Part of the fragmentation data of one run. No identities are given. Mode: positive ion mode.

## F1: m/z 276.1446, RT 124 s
strong (>30%): 101.0756 111.0818 129.0679 130.0515 147.0762 162.0381 257.1537
medium (5-30%): 116.0367 218.0125 219.0506

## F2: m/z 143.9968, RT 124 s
strong (>30%): 84.9582 102.0122 109.0713 116.9727 117.9800 121.9714 122.0206 125.9853 130.9400 135.0275

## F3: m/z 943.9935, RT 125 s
strong (>30%): 943.9881
medium (5-30%): 364.4445 405.9787 473.3232 488.3087 522.1224 537.3157 611.9485 719.4047 829.1001

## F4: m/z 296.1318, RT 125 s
strong (>30%): 120.0800 136.0775 166.0860 296.1332
medium (5-30%): 169.0518 232.0931 249.1438 278.1085 281.1107 286.1224

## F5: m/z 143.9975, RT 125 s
strong (>30%): 75.9393 84.9616 99.9701 102.0102 103.0298 122.0200 124.0551 125.9844 143.9975
medium (5-30%): 98.0571

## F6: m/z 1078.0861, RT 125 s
strong (>30%): 157.0846
medium (5-30%): 81.0360 291.1060 528.5679 552.7410 576.6034 629.9654 850.0732 878.9738 923.0037

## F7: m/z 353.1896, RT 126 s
strong (>30%): 166.0679 353.1894
medium (5-30%): 78.0190 120.0637 142.1196 169.0166 188.1300 196.0590 212.0880 305.0799

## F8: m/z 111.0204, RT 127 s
strong (>30%): 79.0260 87.0045 88.0058 89.0000 91.0052 97.0335 99.0127 100.0136 100.0358 109.0172

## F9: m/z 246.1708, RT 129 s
strong (>30%): 132.0307 187.0958 246.1707
medium (5-30%): 76.0400 85.0287 86.0948 131.9555 200.1252 230.0883 238.7818

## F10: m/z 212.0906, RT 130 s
strong (>30%): 125.9884 138.0437 143.9960 166.0594 212.0910
medium (5-30%): 109.0989 113.0203 130.9629 172.0340 187.9572

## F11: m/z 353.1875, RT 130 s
strong (>30%): 120.0616 139.1566 166.0676 175.0911 193.0914 257.1083 279.1100 312.1986 331.1070 351.1788

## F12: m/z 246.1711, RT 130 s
strong (>30%): 132.0291 246.1712
medium (5-30%): 85.0296 86.0258 86.0957 187.0967 200.1278
weak (<5%): 154.1293 213.7988 224.1350

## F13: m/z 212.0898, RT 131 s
strong (>30%): 149.0606 154.1220 171.1493 212.0926
medium (5-30%): 84.9797 144.0008 144.0350 170.0403 188.0965 197.1335

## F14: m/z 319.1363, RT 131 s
strong (>30%): 319.1380
medium (5-30%): 110.0713 114.0892 244.0790 266.0727 275.1071 276.8305 290.1326 303.0292 313.1453

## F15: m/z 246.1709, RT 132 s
strong (>30%): 132.0314 187.0961 200.1297 246.1692
medium (5-30%): 85.0257 104.0384 132.0585 209.1221 210.1719 216.0659

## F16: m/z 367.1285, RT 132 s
strong (>30%): 277.0968 321.1206
medium (5-30%): 189.0439 203.1531 209.1480 233.0672 234.0754 251.0775 322.1247 348.1535

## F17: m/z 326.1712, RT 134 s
strong (>30%): 280.1654 326.1715
medium (5-30%): 177.1329 195.1295 223.0845 253.1498 262.1555 265.1578 281.1674 312.8532

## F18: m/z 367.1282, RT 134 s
strong (>30%): 157.0872 189.0442 211.0895 233.0695 239.0803 251.0771 321.1241 322.1260 365.1442 367.1316

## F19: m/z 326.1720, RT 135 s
strong (>30%): 280.1654 326.1714
medium (5-30%): 103.0735 116.0738 262.1506 265.1476 265.1774 268.1120 281.1736 304.0139

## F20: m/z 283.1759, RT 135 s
strong (>30%): 133.0855 177.1111 283.1783
medium (5-30%): 139.0722 178.1514 182.0777 218.9099 239.1725 265.1660 266.0856

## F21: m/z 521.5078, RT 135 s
strong (>30%): 235.1026 261.0485 307.0787 386.4700 434.9411 498.4835 499.4902 507.4930 508.0040 518.9626

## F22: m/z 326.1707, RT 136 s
strong (>30%): 280.1652 281.1668 326.1695
medium (5-30%): 95.0669 99.0786 110.0733 157.0820 213.1326 260.1358 285.0965

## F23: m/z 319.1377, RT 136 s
strong (>30%): 319.1375
medium (5-30%): 113.0985 143.0715 156.1157 181.1227 236.0584 260.1390 261.1415 283.0972 294.9762

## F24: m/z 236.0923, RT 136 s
strong (>30%): 167.0507 236.0894
medium (5-30%): 89.0582 128.9865 143.0953 170.0556 201.1591 202.1441 205.0748 219.0465

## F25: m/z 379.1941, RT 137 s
strong (>30%): 379.1937
medium (5-30%): 194.1158 215.1042 216.0831 227.1721 249.1009 250.1165 266.0983 311.2039 377.1807

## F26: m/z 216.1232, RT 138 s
strong (>30%): 95.0839 96.0923 98.0197 111.0443 123.0844 141.0913 151.0401 197.1445 199.1299 216.1199

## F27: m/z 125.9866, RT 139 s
strong (>30%): 84.9590 98.9936 102.9683 108.9841 118.0450 118.9636

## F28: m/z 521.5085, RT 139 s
strong (>30%): 266.1701 306.1692 326.1140 395.4736 474.4241 498.4961 507.4957 518.1968 518.7542 519.0068

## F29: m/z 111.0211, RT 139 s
strong (>30%): 78.9995 79.0136 88.0264 89.0057 97.0096 97.0331 99.0154 100.0140 100.0419
medium (5-30%): 108.9135

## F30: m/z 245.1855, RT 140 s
strong (>30%): 86.0983 87.1027 116.9555 169.0891 180.1198 189.1378 202.0142 206.0909 236.0923 240.0443

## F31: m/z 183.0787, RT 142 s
strong (>30%): 183.0783
medium (5-30%): 161.0648
weak (<5%): 97.9685 117.0329 117.9779 139.0512 141.0884 141.9573 143.9561 170.0635

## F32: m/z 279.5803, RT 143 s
strong (>30%): 123.1170 135.1200 170.0567 185.0836 221.0760 225.1818 258.0345 259.0644 268.0695 277.0816

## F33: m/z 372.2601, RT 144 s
strong (>30%): 133.0884 189.1213 207.0777 244.8629 253.0112 275.1639 327.1954 363.1123 370.2426 372.2643

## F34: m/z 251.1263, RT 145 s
strong (>30%): 251.1272
medium (5-30%): 118.0363 120.0819 175.0401 193.0914 198.1350 199.9770 207.0697 229.0690 243.1407

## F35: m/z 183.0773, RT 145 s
strong (>30%): 141.9594 183.0775
medium (5-30%): 100.0299 151.0670 153.0549 159.0538 159.9690 160.0670 161.0638 168.0710

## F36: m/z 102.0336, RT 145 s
strong (>30%): 79.0171 88.0230 97.0286
medium (5-30%): 82.0214 84.9615 88.0861 89.9111 90.9971 91.0215 100.0339

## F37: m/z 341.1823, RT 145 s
strong (>30%): 103.0373 133.0867 134.0879 163.0860 171.0044 215.0635 239.0586 247.1073 257.0732 327.2019

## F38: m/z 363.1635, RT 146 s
strong (>30%): 363.1626
medium (5-30%): 86.0970 112.1039 148.0951 181.0238 185.0789 203.0253 246.0760 321.2337 346.9734

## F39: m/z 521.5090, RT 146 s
strong (>30%): 183.1750 253.0145 293.0654 310.1904 386.6812 451.5073 489.5148 498.4912 498.9972 516.5082

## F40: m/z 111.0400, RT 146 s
strong (>30%): 79.0154 87.0069 89.0001 91.0128 92.0219 99.0113 100.0104 100.0299 102.0324 109.0173

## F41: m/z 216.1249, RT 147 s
strong (>30%): 105.0374 113.0943 141.0889 155.1400 185.0273 192.0225 198.1097 198.1461 211.1297 216.1237

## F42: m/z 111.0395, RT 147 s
strong (>30%): 77.9961 79.0155 87.0054 90.0092 91.0070 96.0163 97.0134 99.0138 100.0129 109.0209

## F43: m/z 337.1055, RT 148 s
strong (>30%): 85.0273 258.0760 283.1508 337.1094
medium (5-30%): 157.0870 189.0692 213.9819 251.1216 295.2019 313.2049

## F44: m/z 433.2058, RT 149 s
strong (>30%): 433.2043
medium (5-30%): 120.0622 182.0935 216.1241 226.0247 257.0254 275.1011 351.1710 371.2924 395.1862

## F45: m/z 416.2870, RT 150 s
strong (>30%): 371.2283 416.2862
medium (5-30%): 86.0933 133.0920 177.1104 237.0350 293.1164 299.1475 341.9131 372.2321

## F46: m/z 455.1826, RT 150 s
strong (>30%): 233.0683 409.1738 410.1877
medium (5-30%): 110.0796 139.0533 189.0392 207.0567 259.0884 301.1404 411.1761

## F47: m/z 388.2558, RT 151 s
strong (>30%): 133.0860 371.2276 372.2281 388.2527
medium (5-30%): 89.0598 159.0789 177.1114 219.0835 295.1028 373.2302

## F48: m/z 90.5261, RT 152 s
strong (>30%): 79.0175 88.0238
medium (5-30%): 77.9961

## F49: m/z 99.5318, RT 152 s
strong (>30%): 79.0154 88.0249 88.8987 89.0263 91.0280 97.0098 97.0241

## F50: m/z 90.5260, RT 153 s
strong (>30%): 79.0163 88.0252
medium (5-30%): 81.1095 87.0023 88.0002 88.0674 88.0861 89.0038 89.0207

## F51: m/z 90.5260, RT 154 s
strong (>30%): 78.9959 79.0194 80.0181 87.0023 88.0237
medium (5-30%): 88.0794

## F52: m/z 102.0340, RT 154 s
strong (>30%): 79.0177 88.0237
medium (5-30%): 79.0897 82.0389 84.9638 87.9853 91.0282 97.0294 100.0319
weak (<5%): 84.0137

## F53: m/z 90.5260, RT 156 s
strong (>30%): 79.0170 88.0236
medium (5-30%): 76.9258 79.0720 88.0058

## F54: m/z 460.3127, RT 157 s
strong (>30%): 415.2528 460.3140
medium (5-30%): 133.0869 177.1120 221.1454 287.1568 396.8120 416.2550 420.1636 444.0192

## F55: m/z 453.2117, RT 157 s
strong (>30%): 451.2157 453.2097
medium (5-30%): 393.2111
weak (<5%): 219.0628 261.1254 267.1616 296.0642 369.2436 387.1898 394.2124

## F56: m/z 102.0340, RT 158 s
strong (>30%): 79.0189 88.0234 97.0302
medium (5-30%): 78.9640 80.0180 84.0830 87.9983 91.0260 99.0014 100.0328

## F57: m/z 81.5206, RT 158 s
strong (>30%): 79.0198

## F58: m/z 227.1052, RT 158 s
strong (>30%): 227.1047
medium (5-30%): 161.0622 183.0780 205.0921
weak (<5%): 133.0896 148.0103 164.0879 189.0485 196.0869 210.1535

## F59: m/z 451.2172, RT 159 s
strong (>30%): 451.2149
medium (5-30%): 393.2083
weak (<5%): 229.0088 235.0717 249.0633 338.1111 355.6572 394.2096 427.6624 435.2148

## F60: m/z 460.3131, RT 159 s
strong (>30%): 89.0676 97.0272 173.0665 269.1557 291.1251 325.1333 393.2166 415.2508 434.1153 460.3134

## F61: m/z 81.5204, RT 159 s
strong (>30%): 79.0175

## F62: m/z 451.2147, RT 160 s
strong (>30%): 451.2091
medium (5-30%): 129.0544 158.1190 189.0201 246.0135 264.0927 270.8333 281.1389 368.6551 405.0811

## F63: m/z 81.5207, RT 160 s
strong (>30%): 79.0168

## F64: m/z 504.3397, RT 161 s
strong (>30%): 504.3398
medium (5-30%): 133.0853 177.1109 459.2789 460.2848
weak (<5%): 195.0582 268.0825 406.1353 483.2395 484.2409

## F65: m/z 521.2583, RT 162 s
strong (>30%): 459.2846 503.2441 521.2570
medium (5-30%): 179.0769 193.0637 249.1134 460.2954 482.2524 483.2372 498.4967

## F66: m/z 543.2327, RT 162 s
strong (>30%): 497.2263 498.2325
medium (5-30%): 189.0437 233.0684 249.1104 251.0823 277.0956 347.1380 498.4918 507.4930

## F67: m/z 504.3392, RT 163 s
strong (>30%): 504.3390
medium (5-30%): 133.0856 177.1168 249.1176 459.2820 460.2835 483.2325
weak (<5%): 151.1134 175.0936 462.2886

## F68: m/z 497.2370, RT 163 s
strong (>30%): 497.2375
medium (5-30%): 495.2411
weak (<5%): 195.0820 229.0238 241.0937 241.1400 297.0170 437.2297 438.2395 465.2395

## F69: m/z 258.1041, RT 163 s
strong (>30%): 139.0325 160.0453 205.0122 258.1040
medium (5-30%): 162.0572 167.1433 183.0725 206.0822 215.0283 256.2568

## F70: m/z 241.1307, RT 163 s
strong (>30%): 85.1044 100.0716 120.0797 123.0817 127.0051 155.0508 175.0910 196.1760 219.1276 229.1051

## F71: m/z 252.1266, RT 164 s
strong (>30%): 143.1048 149.0458 161.0654 187.0658 193.0607 220.1303 221.1088 231.0547 245.0684 252.1233

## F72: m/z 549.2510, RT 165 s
strong (>30%): 481.2631 482.2671
medium (5-30%): 115.9603 266.0430 271.1148 309.1219 393.6821 483.2614 503.2412 530.2437

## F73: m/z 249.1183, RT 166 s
strong (>30%): 249.1167
medium (5-30%): 139.1003 157.0173 183.0786 189.0431 205.0867 206.0995 220.1040 227.1049 233.0694

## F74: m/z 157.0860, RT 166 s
strong (>30%): 83.0887 106.9903 111.0801 115.9954 121.0654 129.0953 139.0792 145.0399 149.0630 157.0883

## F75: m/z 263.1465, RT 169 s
strong (>30%): 144.0796 263.1431
medium (5-30%): 89.0591 131.0652 133.0850 166.0881 175.1017 210.1247 218.1596 261.1266

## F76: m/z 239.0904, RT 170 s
strong (>30%): 239.0916
medium (5-30%): 125.0947 151.1073 168.0555 179.0769 182.0974 200.8673 216.0599 217.0292 232.0517

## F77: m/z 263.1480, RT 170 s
strong (>30%): 95.0553 108.0469 145.0807 153.0180 166.0850 178.0818 197.9725 198.9202 234.1026 259.1290

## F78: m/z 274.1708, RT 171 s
strong (>30%): 89.0600 102.0678 133.0868 155.0989 177.1122
medium (5-30%): 80.0545 124.0815 146.0941 199.1265 221.1399

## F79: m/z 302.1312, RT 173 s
strong (>30%): 302.1300
medium (5-30%): 138.0358 139.0377 140.0303 160.0452 161.0483 162.9946 183.0578 207.0117 295.0680

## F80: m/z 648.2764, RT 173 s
strong (>30%): 167.0763 218.1005 277.0916 436.1865 453.6830 465.2950 603.2550 604.2540 646.6127 648.2794

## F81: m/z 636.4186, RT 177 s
strong (>30%): 636.4161
medium (5-30%): 89.0592 133.0870 177.1123 265.1657 569.3123 591.3574 592.3580
weak (<5%): 268.0857 331.1792

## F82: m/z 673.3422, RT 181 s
strong (>30%): 673.3430
medium (5-30%): 671.3483
weak (<5%): 133.0881 159.1091 294.1772 337.1773 356.0779 411.1524 613.3465 630.6107

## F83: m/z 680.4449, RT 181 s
strong (>30%): 680.4445
medium (5-30%): 133.0873 177.1104 221.1316 296.1364 386.1571 613.3324 614.3565 635.3879 636.3698

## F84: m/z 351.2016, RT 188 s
strong (>30%): 89.0598 133.0873 144.0776 166.0885 177.1097 188.1034 210.1169
medium (5-30%): 221.1386 254.1449 310.0879

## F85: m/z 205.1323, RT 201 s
strong (>30%): 118.9721 137.0958 168.0837 178.1249 181.0021 182.0693 188.1371 198.9284 205.1306
medium (5-30%): 99.0429

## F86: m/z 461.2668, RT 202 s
strong (>30%): 89.0600 133.0851 166.0908 188.1042 210.1178 232.1296 254.1402 461.2619
medium (5-30%): 144.0758 177.1132

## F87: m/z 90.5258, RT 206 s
strong (>30%): 79.0176
medium (5-30%): 79.0436 82.0190 88.0215

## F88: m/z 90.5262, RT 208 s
strong (>30%): 79.0163 86.9559 88.0218 89.0037

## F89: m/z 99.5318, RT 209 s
strong (>30%): 79.0011 88.0057 88.0234

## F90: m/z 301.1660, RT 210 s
strong (>30%): 209.1152 301.1654
medium (5-30%): 125.0590 129.0535 149.0961 181.1207 191.1056 210.1244 283.0938 283.1565

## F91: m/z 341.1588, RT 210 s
strong (>30%): 341.1583
medium (5-30%): 85.0640 89.0600 127.1442 133.0895 187.0359 189.7704 230.0700 256.0751 319.1606

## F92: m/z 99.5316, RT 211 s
strong (>30%): 88.0245 90.9464 97.0135 97.0331 98.0099

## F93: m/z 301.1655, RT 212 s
strong (>30%): 107.0892 111.0826 129.0536 137.0602 191.0861 209.1184 211.0893 283.1496 290.1257 301.1648

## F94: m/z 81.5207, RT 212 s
strong (>30%): 79.0164
medium (5-30%): 79.0808 79.8704

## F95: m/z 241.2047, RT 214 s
strong (>30%): 241.2040
medium (5-30%): 97.1036 99.0430 140.1458 141.0954 175.0515 176.9631 178.0662 193.0774 225.2803

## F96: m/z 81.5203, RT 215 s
strong (>30%): 79.0190
medium (5-30%): 79.2845
weak (<5%): 79.2455

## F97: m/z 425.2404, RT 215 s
strong (>30%): 89.0598 102.0684 124.0817 133.0855 134.0880 144.0767 166.0876 177.1140 210.1139 221.1370

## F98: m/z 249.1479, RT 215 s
strong (>30%): 178.0423 237.1023 238.1269 249.1440
medium (5-30%): 138.0436 146.0386 174.0681 208.9520 226.1744 238.0778

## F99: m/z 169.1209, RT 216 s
strong (>30%): 97.1017 130.0109 145.0495 145.0711 147.0627 159.0563 169.1202
medium (5-30%): 81.0665 89.0601 111.1156

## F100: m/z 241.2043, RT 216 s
strong (>30%): 241.2039
medium (5-30%): 97.1115 102.0966 109.1006 123.1185 139.1120 164.0573 223.1229 231.1067
weak (<5%): 217.0175

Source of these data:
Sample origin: Homo sapiens
Mass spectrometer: maXis
Study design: Molecular traces left on hands and phones were sampled from volunteers, repeated 4 months after a first collection. The study asks how stable personal skin and lifestyle chemistry is on hands and phones over time.
Sample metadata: material: hand skin swab; extract: ethanol-water (1:1); method: maXis Impact, ESI positive; time: 4 months after first collection (Time2)
Study: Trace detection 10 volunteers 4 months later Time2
